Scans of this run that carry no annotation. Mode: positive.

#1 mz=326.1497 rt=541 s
229.0874 (3), 236.0949 (3), 237.1020 (3), 239.1174 (4), 242.1110 (7), 250.1072 (4), 251.1179 (100), 252.1168 (7), 260.1228 (7), 273.1112 (12), 274.1373 (10), 289.1236 (3), 310.1300 (8)

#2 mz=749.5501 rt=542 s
52.0808 (4), 159.1276 (4), 184.0749 (8), 226.9554 (5), 235.2476 (5), 337.8571 (5), 379.3076 (4), 420.2136 (4), 434.2895 (4), 446.3504 (7), 650.5112 (4), 689.2349 (5), 689.2976 (4), 709.3768 (7), 729.5644 (4), 730.5706 (8), 731.5383 (6), 733.5882 (5), 745.4913 (5), 746.5341 (7), 747.5430 (7), 749.5402 (100)

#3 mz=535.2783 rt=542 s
239.2354 (33), 257.1085 (30), 304.2711 (31), 330.7907 (30), 380.6848 (34), 393.2113 (33), 406.2253 (38), 433.1888 (40), 434.4180 (38), 435.2542 (44), 439.7560 (33), 444.4634 (45), 447.2172 (100), 463.2921 (30), 470.2906 (33), 474.2305 (31), 507.2778 (60), 508.2793 (57), 531.8521 (30), 532.8484 (36), 533.2477 (48), 533.3492 (30)

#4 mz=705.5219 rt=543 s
161.0917 (4), 207.1298 (4), 220.9370 (4), 226.9497 (9), 301.1722 (4), 308.2623 (4), 342.2056 (4), 362.9261 (4), 373.1317 (4), 430.9156 (6), 591.1496 (4), 594.8715 (4), 606.4648 (4), 607.2786 (4), 628.8039 (4), 663.4416 (4), 667.4095 (6), 668.4164 (5), 702.5251 (5), 702.9597 (5), 703.4429 (5), 705.5134 (100)

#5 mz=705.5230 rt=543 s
220.9342 (2), 226.9508 (2), 262.2154 (1), 348.3257 (1), 362.9225 (2), 373.2743 (1), 430.9145 (2), 466.5280 (3), 479.3193 (1), 498.9011 (2), 559.8447 (1), 589.8300 (1), 667.4160 (2), 686.2243 (1), 687.8987 (1), 689.5821 (1), 701.4911 (2), 702.4649 (2), 703.4402 (1), 703.5194 (2), 703.5313 (2), 705.5142 (100)

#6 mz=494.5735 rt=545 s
90.9760 (69), 97.0985 (59), 143.1047 (59), 175.1438 (62), 226.9587 (66), 232.1326 (72), 242.2790 (65), 253.0500 (63), 270.3091 (99), 293.1793 (75), 304.1117 (83), 358.1624 (58), 414.8463 (77), 434.1737 (65), 441.2893 (62), 458.2634 (62), 461.3188 (58), 471.3835 (59), 475.4060 (58), 491.3159 (69), 492.5564 (79), 492.8766 (100)

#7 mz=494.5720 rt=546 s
95.0814 (2), 157.0932 (2), 226.9498 (5), 242.2848 (3), 270.3050 (3), 283.2634 (2), 288.9246 (2), 292.9168 (2), 294.9458 (2), 309.1575 (2), 310.8393 (2), 357.1493 (2), 363.7579 (3), 381.3000 (3), 387.3026 (2), 398.3026 (3), 423.2256 (2), 425.3393 (2), 448.3065 (3), 464.6799 (2), 492.5435 (4), 494.5655 (100)

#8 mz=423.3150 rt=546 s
153.0243 (8), 221.0435 (7), 221.1411 (9), 226.9526 (8), 236.1428 (7), 240.1906 (8), 251.0814 (8), 275.2390 (7), 288.9144 (9), 295.1895 (7), 315.1911 (8), 318.1978 (7), 336.1620 (7), 354.2560 (7), 381.2831 (8), 382.1851 (11), 409.7586 (7), 416.2050 (8), 421.1729 (9), 421.2296 (11), 421.3199 (10), 423.3104 (100)

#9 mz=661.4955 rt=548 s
117.0603 (7), 176.1064 (7), 183.0963 (6), 191.1318 (5), 201.9501 (5), 226.8988 (5), 226.9498 (5), 236.1478 (7), 263.1207 (5), 293.0873 (5), 298.1754 (5), 488.1783 (5), 519.2247 (6), 526.8024 (6), 542.6276 (7), 621.4315 (5), 624.3958 (7), 637.3868 (6), 658.4783 (5), 658.7858 (5), 659.4535 (6), 661.4858 (100)

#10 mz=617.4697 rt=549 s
160.1260 (71), 174.1429 (72), 177.1089 (66), 199.1152 (70), 217.0383 (78), 230.9296 (62), 397.2355 (70), 418.7226 (82), 444.3551 (62), 455.2118 (62), 456.3742 (63), 456.7403 (74), 477.2914 (59), 529.3912 (59), 544.4467 (66), 545.2038 (87), 568.0303 (75), 588.5358 (71), 614.4968 (68), 615.4554 (100), 615.7391 (61), 615.8735 (74)

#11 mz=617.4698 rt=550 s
158.9595 (87), 243.9495 (67), 246.1426 (65), 267.2064 (82), 272.1739 (72), 305.1919 (78), 330.9429 (68), 333.2930 (78), 362.3171 (73), 442.3390 (78), 466.0065 (72), 483.3576 (68), 490.2688 (78), 490.9255 (72), 572.9872 (83), 575.3859 (78), 582.3476 (77), 598.4809 (100), 602.3065 (67), 614.3986 (78), 614.4342 (87), 614.8990 (68)

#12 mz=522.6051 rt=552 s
127.0438 (38), 135.1154 (35), 147.0859 (44), 148.0747 (43), 184.0773 (35), 190.1668 (36), 215.1244 (37), 227.2101 (42), 252.8690 (41), 270.3172 (100), 333.2234 (48), 340.2714 (36), 447.2740 (42), 457.7640 (42), 464.3274 (47), 481.3200 (37), 487.7858 (41), 495.3705 (42), 518.4800 (47), 520.2307 (41), 520.2896 (51), 520.5763 (47)

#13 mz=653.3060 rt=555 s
142.1279 (3), 460.3947 (3), 465.2259 (10), 480.2510 (6), 491.2405 (4), 501.2265 (4), 503.2446 (4), 521.2553 (4), 550.2529 (7), 551.2631 (5), 552.2512 (3), 565.2452 (24), 566.2465 (14), 567.2505 (4), 580.2622 (5), 621.2688 (3), 632.4805 (3), 640.6569 (3), 650.4659 (3), 651.2839 (40), 651.4969 (4), 653.2982 (100)

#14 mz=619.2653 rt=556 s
226.1290 (51), 295.8264 (47), 311.1659 (45), 360.2519 (66), 449.2257 (69), 456.1953 (46), 456.7565 (47), 459.2029 (45), 487.0883 (47), 499.2155 (75), 527.2025 (56), 528.2106 (100), 531.2376 (75), 546.5750 (51), 550.2571 (57), 559.2330 (70), 560.2360 (84), 573.2470 (60), 575.1426 (47), 615.7434 (52), 616.4127 (45), 617.4432 (51)

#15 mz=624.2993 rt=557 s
57.9901 (40), 149.1133 (41), 245.2287 (37), 407.2129 (38), 521.2594 (59), 522.2491 (37), 531.2405 (51), 535.2495 (52), 549.1275 (39), 550.2512 (100), 551.2650 (81), 552.2602 (48), 559.2377 (44), 605.2750 (38), 606.2680 (52), 620.2575 (76), 621.2601 (80), 621.4170 (49), 622.2601 (96), 622.4278 (76), 622.4799 (60), 622.5291 (62)

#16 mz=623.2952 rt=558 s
435.2198 (4), 436.2308 (2), 450.2364 (2), 452.2460 (2), 463.2093 (2), 464.2155 (2), 477.2260 (7), 478.2327 (5), 479.2462 (2), 485.2316 (2), 501.2137 (2), 521.2275 (3), 533.2502 (2), 536.2318 (4), 549.2497 (2), 550.2563 (23), 551.2602 (13), 552.2652 (3), 619.2578 (3), 620.2588 (8), 621.2598 (5), 623.2863 (100)

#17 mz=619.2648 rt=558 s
144.0822 (11), 238.1039 (11), 278.2866 (11), 340.0478 (10), 450.2465 (14), 462.2204 (14), 463.2086 (18), 477.2296 (46), 478.2249 (15), 502.2288 (15), 515.2474 (16), 515.9053 (12), 521.2214 (11), 533.2581 (14), 535.2258 (18), 550.2562 (100), 551.2690 (11), 559.2316 (22), 560.2482 (29), 595.2492 (12), 617.2416 (55), 617.4428 (14)

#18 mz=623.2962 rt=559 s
226.9466 (2), 435.2144 (4), 449.2296 (3), 463.2104 (4), 477.2292 (8), 478.2442 (3), 503.2645 (2), 505.2516 (2), 517.2194 (2), 521.2189 (2), 537.2492 (3), 550.2541 (22), 551.2615 (10), 552.2650 (2), 595.2638 (2), 596.2664 (2), 605.2719 (4), 620.2512 (5), 620.4564 (2), 620.5409 (2), 621.4060 (6), 623.2876 (100)

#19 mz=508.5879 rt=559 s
226.9646 (11), 251.0215 (8), 256.2995 (10), 270.3174 (10), 292.8964 (8), 339.2816 (8), 342.2535 (7), 344.6841 (7), 369.2478 (7), 419.2597 (7), 422.4359 (8), 426.4127 (7), 444.8580 (7), 466.5307 (8), 473.3079 (11), 473.8146 (9), 474.3259 (10), 486.7850 (10), 505.3322 (7), 505.5305 (13), 506.3631 (8), 508.5811 (100)

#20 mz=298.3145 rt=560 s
166.0163 (3), 177.8058 (3), 184.8885 (6), 193.8596 (3), 198.0885 (3), 199.0897 (3), 222.1722 (4), 224.2326 (3), 238.2576 (3), 238.2945 (3), 238.8416 (3), 251.1981 (2), 256.2638 (100), 257.1150 (3), 257.2667 (12), 258.2719 (2), 273.1202 (3), 275.7081 (3), 280.2970 (3), 283.1864 (3), 296.1614 (3), 296.2470 (3)

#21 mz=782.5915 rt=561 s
184.0730 (46), 226.9508 (43), 236.1474 (44), 397.2031 (40), 446.3902 (56), 447.3803 (47), 456.2630 (61), 456.3735 (41), 474.3764 (73), 578.3970 (41), 661.4850 (48), 664.4589 (42), 730.5696 (52), 752.4863 (57), 753.4842 (43), 762.5569 (65), 763.5802 (54), 764.5839 (45), 765.5243 (41), 779.5121 (100), 779.5997 (45), 780.5604 (100)

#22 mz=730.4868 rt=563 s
188.1087 (9), 226.9523 (14), 244.2102 (7), 342.2346 (9), 393.2107 (6), 419.7603 (8), 480.5650 (8), 523.1852 (7), 545.3323 (7), 568.5598 (7), 618.5255 (7), 626.3900 (7), 674.3469 (8), 699.4595 (7), 726.5604 (7), 726.9938 (7), 727.4526 (10), 727.5042 (15), 727.9954 (15), 728.4839 (12), 728.9805 (7), 730.4760 (100)

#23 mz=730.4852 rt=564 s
163.1232 (28), 184.0688 (27), 191.1254 (30), 236.1480 (34), 242.9207 (25), 260.1415 (24), 305.1628 (33), 418.3458 (37), 497.3690 (24), 573.5610 (26), 578.3231 (27), 645.4581 (28), 685.4310 (49), 704.5597 (25), 708.4869 (28), 709.4354 (24), 721.5562 (29), 726.5676 (30), 726.6129 (30), 727.4516 (72), 728.0051 (100), 728.5810 (80)

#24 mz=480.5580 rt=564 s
67.9483 (63), 151.0728 (74), 154.0470 (55), 170.0787 (72), 175.9498 (68), 189.0812 (75), 233.1455 (48), 233.1848 (60), 251.1151 (100), 273.1159 (69), 282.3153 (54), 288.9240 (57), 308.2263 (55), 347.8934 (58), 352.6720 (58), 463.2122 (86), 463.4306 (55), 464.5023 (58), 471.1697 (63), 477.3063 (58), 478.4457 (54), 478.8336 (69)

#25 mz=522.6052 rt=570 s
152.1099 (2), 179.8524 (2), 187.0951 (1), 200.8570 (1), 203.1509 (1), 214.0724 (1), 214.1555 (3), 241.8528 (1), 270.3146 (2), 296.3259 (1), 309.1366 (1), 311.2115 (1), 388.8574 (2), 453.7162 (1), 455.1926 (1), 507.5537 (1), 518.8436 (2), 519.2607 (2), 519.8459 (1), 520.0138 (2), 520.5839 (2), 522.5983 (100)

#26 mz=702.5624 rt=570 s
144.1071 (5), 226.9522 (5), 236.1497 (21), 400.2703 (6), 414.2870 (4), 415.2800 (5), 430.9178 (5), 432.2963 (17), 432.3676 (6), 433.2939 (6), 456.3626 (6), 474.3769 (51), 475.3796 (10), 566.9013 (4), 664.9412 (10), 665.4406 (4), 670.5256 (100), 671.5273 (45), 672.5330 (17), 673.5266 (6), 682.5577 (6), 700.5663 (13)

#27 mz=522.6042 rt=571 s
111.0461 (71), 140.0711 (42), 144.1013 (43), 163.0754 (46), 184.8864 (43), 199.9525 (49), 238.9460 (44), 243.1790 (39), 251.0278 (43), 270.3159 (100), 270.8194 (44), 271.1372 (43), 320.8742 (46), 363.1847 (47), 391.1302 (40), 395.3647 (52), 439.2509 (40), 464.2592 (55), 509.1205 (41), 510.3021 (52), 520.5186 (40), 520.5821 (64)

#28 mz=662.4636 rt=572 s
116.0654 (42), 133.0880 (41), 144.0726 (42), 184.0775 (45), 203.0599 (44), 228.9655 (53), 259.1194 (42), 382.2743 (40), 474.3961 (47), 505.2751 (42), 508.2452 (52), 528.2963 (42), 560.3264 (53), 571.4253 (42), 630.4103 (62), 653.4492 (41), 659.2242 (46), 659.4639 (67), 659.5104 (47), 660.4644 (50), 662.4571 (79), 662.4657 (100)

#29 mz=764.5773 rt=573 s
184.0730 (43), 200.1273 (22), 222.1338 (27), 236.1486 (100), 446.3518 (31), 474.3826 (46), 475.3805 (45), 506.3992 (20), 595.4302 (24), 596.4553 (27), 634.4282 (23), 636.4925 (30), 638.4507 (21), 676.4805 (29), 730.5618 (31), 731.5664 (31), 746.5524 (45), 747.5638 (32), 748.6346 (24), 750.5855 (31), 760.5262 (24), 762.5396 (72)

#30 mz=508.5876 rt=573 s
97.0397 (5), 100.0742 (4), 156.1369 (5), 158.9570 (4), 177.1114 (5), 189.1614 (6), 233.2315 (5), 282.1828 (5), 285.2970 (4), 287.9620 (4), 288.9354 (4), 301.2519 (4), 303.1859 (5), 379.7848 (5), 434.4764 (4), 469.1481 (5), 474.7771 (5), 489.2253 (5), 492.4482 (4), 506.4529 (4), 507.0757 (4), 508.5802 (100)

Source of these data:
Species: Cyanobacteria
Acquired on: maXis
Preparation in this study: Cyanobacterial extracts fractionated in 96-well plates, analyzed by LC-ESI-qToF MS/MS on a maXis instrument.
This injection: method: LC-ESI-qToF MS/MS, maXis
Dataset: Cyanobacteria
